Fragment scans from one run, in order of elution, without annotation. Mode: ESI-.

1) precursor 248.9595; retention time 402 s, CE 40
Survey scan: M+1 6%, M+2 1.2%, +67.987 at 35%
m/z & Abundance % \\
112.986 & 100 \\

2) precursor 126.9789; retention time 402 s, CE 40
m/z & Abundance % \\
82.990 & 100 \\
84.985 & 71 \\
83.050 & 14 \\
126.979 & 12 \\

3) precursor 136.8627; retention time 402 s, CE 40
m/z & Abundance % \\
92.051 & 100 \\
136.862 & 75 \\
134.865 & 59 \\
93.054 & 37 \\
93.035 & 34 \\
92.920 & 7 \\
94.058 & 6 \\
94.038 & 6 \\
135.051 & 5 \\

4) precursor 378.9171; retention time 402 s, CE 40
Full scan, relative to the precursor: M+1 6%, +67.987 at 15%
m/z & Abundance % \\
174.956 & 100 \\
146.961 & 49 \\
78.959 & 47 \\
96.970 & 9 \\

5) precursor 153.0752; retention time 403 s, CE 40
m/z & Abundance % \\
110.984 & 100 \\
153.075 & 49 \\
66.994 & 22 \\
108.989 & 19 \\
64.999 & 6 \\

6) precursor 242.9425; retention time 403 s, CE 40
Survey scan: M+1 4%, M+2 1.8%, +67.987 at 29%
m/z & Abundance % \\
146.961 & 100 \\
174.956 & 20 \\
118.966 & 7 \\

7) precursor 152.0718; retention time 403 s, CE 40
m/z & Abundance % \\
152.072 & 100 \\
108.989 & 60 \\
64.999 & 19 \\

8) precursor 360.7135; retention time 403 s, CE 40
m/z & Abundance % \\
126.905 & 100 \\
360.713 & 21 \\
74.025 & 16 \\

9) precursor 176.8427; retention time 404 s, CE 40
m/z & Abundance % \\
146.961 & 100 \\
118.966 & 51 \\
176.843 & 28 \\
147.965 & 4 \\

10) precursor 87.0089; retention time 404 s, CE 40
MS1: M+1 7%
m/z & Abundance % \\
87.009 & 100 \\
58.679 & 12 \\
56.440 & 11 \\
55.463 & 9 \\
77.903 & 9 \\

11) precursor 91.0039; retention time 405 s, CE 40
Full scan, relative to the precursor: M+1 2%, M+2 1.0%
m/z & Abundance % \\
89.025 & 100 \\
80.757 & 12 \\
69.710 & 12 \\
64.100 & 10 \\
61.837 & 9 \\

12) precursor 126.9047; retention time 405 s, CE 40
m/z & Abundance % \\
126.905 & 100 \\
82.990 & 16 \\
84.985 & 4 \\
83.050 & 3 \\
98.985 & 1 \\

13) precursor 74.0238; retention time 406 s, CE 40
m/z & Abundance % \\
74.024 & 100 \\
72.017 & 7 \\
56.013 & 5 \\
72.008 & 1 \\
57.906 & 1 \\

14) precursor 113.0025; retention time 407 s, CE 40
m/z & Abundance % \\
68.996 & 100 \\
84.991 & 9 \\

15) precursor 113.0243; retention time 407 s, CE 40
m/z & Abundance % \\
68.996 & 100 \\
84.991 & 8 \\

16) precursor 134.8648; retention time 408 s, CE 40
m/z & Abundance % \\
134.865 & 100 \\
92.051 & 57 \\
132.868 & 27 \\
68.996 & 7 \\
92.026 & 2 \\
112.986 & 2 \\

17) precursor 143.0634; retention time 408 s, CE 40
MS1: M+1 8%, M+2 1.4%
m/z & Abundance % \\
98.071 & 100 \\
97.068 & 27 \\
143.063 & 15 \\
99.055 & 7 \\
85.930 & 6 \\
100.954 & 5 \\

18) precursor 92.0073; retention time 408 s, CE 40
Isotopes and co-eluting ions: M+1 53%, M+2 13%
m/z & Abundance % \\
68.366 & 100 \\

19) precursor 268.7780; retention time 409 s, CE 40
m/z & Abundance % \\
126.905 & 100 \\
268.778 & 21 \\

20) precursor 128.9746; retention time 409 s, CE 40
m/z & Abundance % \\
61.988 & 100 \\
126.905 & 89 \\
84.985 & 75 \\
82.990 & 18 \\
128.975 & 13 \\
102.989 & 7 \\
59.014 & 4 \\

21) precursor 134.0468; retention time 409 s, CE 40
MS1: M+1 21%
m/z & Abundance % \\
92.051 & 100 \\
134.047 & 67 \\
68.996 & 35 \\
112.986 & 14 \\
92.026 & 8 \\
107.037 & 8 \\

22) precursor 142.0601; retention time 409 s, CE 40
m/z & Abundance % \\
98.071 & 100 \\
97.068 & 31 \\
142.060 & 4 \\

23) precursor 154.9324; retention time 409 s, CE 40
m/z & Abundance % \\
110.984 & 100 \\
66.994 & 26 \\
108.989 & 8 \\

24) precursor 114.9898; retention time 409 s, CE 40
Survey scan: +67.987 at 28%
m/z & Abundance % \\
68.996 & 100 \\
84.991 & 9 \\
112.986 & 6 \\

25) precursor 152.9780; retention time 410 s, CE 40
m/z & Abundance % \\
110.984 & 100 \\
66.994 & 25 \\
108.989 & 25 \\
64.999 & 7 \\

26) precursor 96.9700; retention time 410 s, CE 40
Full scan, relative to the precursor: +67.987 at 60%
m/z & Abundance % \\
78.959 & 100 \\
96.970 & 21 \\

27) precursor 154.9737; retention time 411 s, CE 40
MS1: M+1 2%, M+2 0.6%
m/z & Abundance % \\
110.984 & 100 \\
66.994 & 26 \\
154.974 & 9 \\
108.989 & 7 \\

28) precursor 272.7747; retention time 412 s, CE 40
m/z & Abundance % \\
126.905 & 100 \\
272.774 & 18 \\
270.778 & 17 \\

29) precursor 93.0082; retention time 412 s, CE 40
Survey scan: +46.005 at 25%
m/z & Abundance % \\
66.010 & 100 \\
65.014 & 97 \\
65.998 & 88 \\

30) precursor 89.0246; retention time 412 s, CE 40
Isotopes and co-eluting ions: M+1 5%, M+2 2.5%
m/z & Abundance % \\
89.025 & 100 \\
65.943 & 3 \\
69.996 & 2 \\

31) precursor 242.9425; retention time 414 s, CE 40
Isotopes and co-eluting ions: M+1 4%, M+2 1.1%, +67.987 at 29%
m/z & Abundance % \\
146.961 & 100 \\
174.956 & 21 \\
118.966 & 7 \\

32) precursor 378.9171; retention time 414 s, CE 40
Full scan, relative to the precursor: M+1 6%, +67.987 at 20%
m/z & Abundance % \\
174.956 & 100 \\
146.961 & 59 \\
78.959 & 51 \\
96.970 & 8 \\

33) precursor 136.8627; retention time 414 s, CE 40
m/z & Abundance % \\
92.051 & 100 \\
136.862 & 82 \\
134.865 & 61 \\
93.035 & 42 \\
93.054 & 39 \\
92.920 & 7 \\
94.038 & 6 \\
93.046 & 6 \\
94.058 & 5 \\

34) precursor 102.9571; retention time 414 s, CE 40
m/z & Abundance % \\
87.926 & 100 \\
100.961 & 97 \\
61.988 & 70 \\
57.034 & 29 \\
59.014 & 28 \\
74.024 & 26 \\

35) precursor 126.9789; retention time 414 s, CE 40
m/z & Abundance % \\
82.990 & 100 \\
84.985 & 59 \\
83.050 & 20 \\
126.979 & 14 \\

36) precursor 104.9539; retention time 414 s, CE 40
m/z & Abundance % \\
102.976 & 100 \\
87.926 & 29 \\
61.988 & 8 \\
63.007 & 6 \\

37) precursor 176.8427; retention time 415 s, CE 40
m/z & Abundance % \\
146.961 & 100 \\
118.966 & 49 \\
176.843 & 29 \\

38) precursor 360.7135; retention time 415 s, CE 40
m/z & Abundance % \\
126.905 & 100 \\
360.714 & 18 \\

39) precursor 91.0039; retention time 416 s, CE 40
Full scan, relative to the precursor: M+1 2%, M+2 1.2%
m/z & Abundance % \\
89.025 & 100 \\
50.524 & 11 \\
56.584 & 11 \\
58.771 & 9 \\

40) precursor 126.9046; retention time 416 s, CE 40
m/z & Abundance % \\
126.905 & 100 \\
82.990 & 15 \\
84.985 & 4 \\
83.050 & 2 \\
98.985 & 1 \\

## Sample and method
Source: Caenorhabditis elegans
Preparation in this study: Pooled samples resuspended in 120 uL water; HSS T3 UPLC, water/acetonitrile with 0.1% formic acid gradient; Q Exactive Orbitrap, positive and negative, 70-1000 m/z, data-dependent MS/MS.
This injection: fraction: 4.5-5 min; treatment: heat shock; method: negative mode; fractionation: fraction 4.5-5 min
Title: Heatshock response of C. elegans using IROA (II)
